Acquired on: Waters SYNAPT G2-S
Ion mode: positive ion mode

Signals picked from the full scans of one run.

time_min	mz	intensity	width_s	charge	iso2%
12.42	793.5434	6.1e2	36	-	-
12.50	814.5274	1.4e3	32	-	-
12.50	815.5423	1.4e3	44	-	-
12.50	138.1029	1.0e3	179	-	-
12.50	840.5502	9.6e2	25	-	-
12.50	794.5521	8.3e2	32	-	-
12.50	776.5238	7.7e2	61	-	-
12.50	703.5482	7.4e2	89	1	-
12.50	150.1030	7.3e2	65	-	-
12.50	123.0555	6.1e2	118	-	-
12.50	375.2098	6.0e2	45	-	-
12.50	189.1138	5.7e2	72	-	-
12.50	176.1180	5.4e2	53	-	-
12.50	233.0785	5.4e2	43	-	-
12.50	792.4994	4.9e2	32	-	-
12.50	368.4247	4.3e2	96	-	-
12.50	351.0984	3.6e2	76	-	-
12.50	190.1351	3.6e2	53	-	-
12.50	824.5847	3.2e2	40	-	-
12.50	134.0961	2.8e2	45	-	-
12.50	843.5411	2.7e2	23	-	-
12.56	722.6421	1.9e3	20	1	-
12.56	163.0978	7.8e2	45	-	-
12.56	354.2849	7.3e2	36	-	-
12.56	695.5686	6.9e2	40	-	-
12.56	810.4996	6.7e2	28	-	-
12.56	236.1681	5.6e2	121	-	-
12.56	822.5691	5.6e2	37	-	-
12.56	820.5834	5.3e2	20	-	-
12.56	280.0955	5.2e2	89	-	-
12.56	772.5983	5.0e2	23	-	-
12.56	815.5541	4.7e2	45	-	-
12.56	191.1299	4.2e2	37	-	-
12.56	118.0864	3.8e2	48	-	-
12.56	774.5089	3.7e2	25	-	-
12.56	174.1025	3.1e2	32	-	-
12.62	743.4581	1.4e3	28	1	-
12.62	136.1127	1.0e3	37	-	-
12.62	759.4399	7.1e2	25	-	-
12.62	827.5274	6.5e2	25	-	-
12.62	801.5771	5.7e2	65	-	-
12.62	376.2590	4.8e2	44	-	-
12.62	165.1023	4.5e2	37	-	-
12.62	746.4853	3.5e2	28	-	-
12.62	184.1124	2.7e2	23	-	-
12.70	816.0411	9.5e2	52	-	-
12.70	791.0342	4.8e2	21	-	-
12.70	822.5081	4.7e2	28	-	-
12.76	817.5537	1.6e3	52	2	-
12.76	790.5340	1.5e3	25	-	-
12.76	830.0490	1.1e3	48	-	-
12.76	769.5437	7.0e2	28	-	-
12.76	842.5836	5.2e2	40	-	-
12.76	824.5376	3.8e2	28	-	-
12.76	421.1483	3.6e2	32	-	-
12.76	796.5586	3.3e2	40	-	-
12.84	804.0453	1.5e3	25	-	-
12.84	835.5913	1.5e3	25	-	-
12.84	841.5560	1.2e3	37	2	-
12.84	796.5002	1.2e3	25	-	-
12.84	807.7480	3.7e2	17	-	-
12.84	806.7184	2.8e2	25	3	-
12.84	766.5698	2.8e2	28	-	-
12.89	812.6141	1.4e3	28	-	-
12.89	768.4830	9.7e2	17	-	-
12.89	815.5327	9.6e2	53	-	-
12.89	753.5102	7.3e2	32	-	-
12.89	807.8081	4.7e2	32	2	-
12.89	807.6446	3.5e2	32	-	-
12.97	796.5289	1.2e3	45	-	-
12.97	807.4976	5.4e2	28	1	-
12.97	808.0494	3.9e2	17	-	-
13.03	806.0473	1.3e3	24	-	-
13.03	848.5666	8.2e2	28	-	-
13.03	808.0732	5.6e2	32	-	-
13.03	114.0912	4.1e2	60	-	-
13.03	806.6565	3.7e2	20	-	-
13.09	795.5751	8.0e2	28	-	-
13.09	695.6136	5.7e2	24	-	-
13.17	102.1281	1.3e3	13	-	-
13.17	648.6284	6.8e2	17	-	-
13.17	151.1234	3.9e2	108	-	-
13.17	192.1385	3.9e2	20	-	-
13.17	135.0922	3.5e2	15	-	-
13.23	123.0921	1.2e3	28	-	-
13.23	801.5490	5.5e2	41	-	-
13.31	122.0965	2.2e3	12	-	-
13.31	194.1179	2.0e3	24	-	-
13.31	173.0789	1.9e3	33	-	-
13.31	317.1203	1.6e3	20	-	-
13.31	273.1669	1.6e3	29	-	-
13.31	361.1466	1.5e3	12	-	-
13.31	165.1137	1.4e3	17	-	-
13.31	261.1090	1.4e3	20	-	-
13.31	158.0966	1.4e3	117	-	-
13.31	365.1354	1.0e3	17	-	-
13.31	137.1073	1.0e3	88	-	-
13.31	273.0954	1.0e3	20	-	-
13.31	213.1464	9.9e2	12	-	-
13.52	759.4316	7.3e2	46	-	-
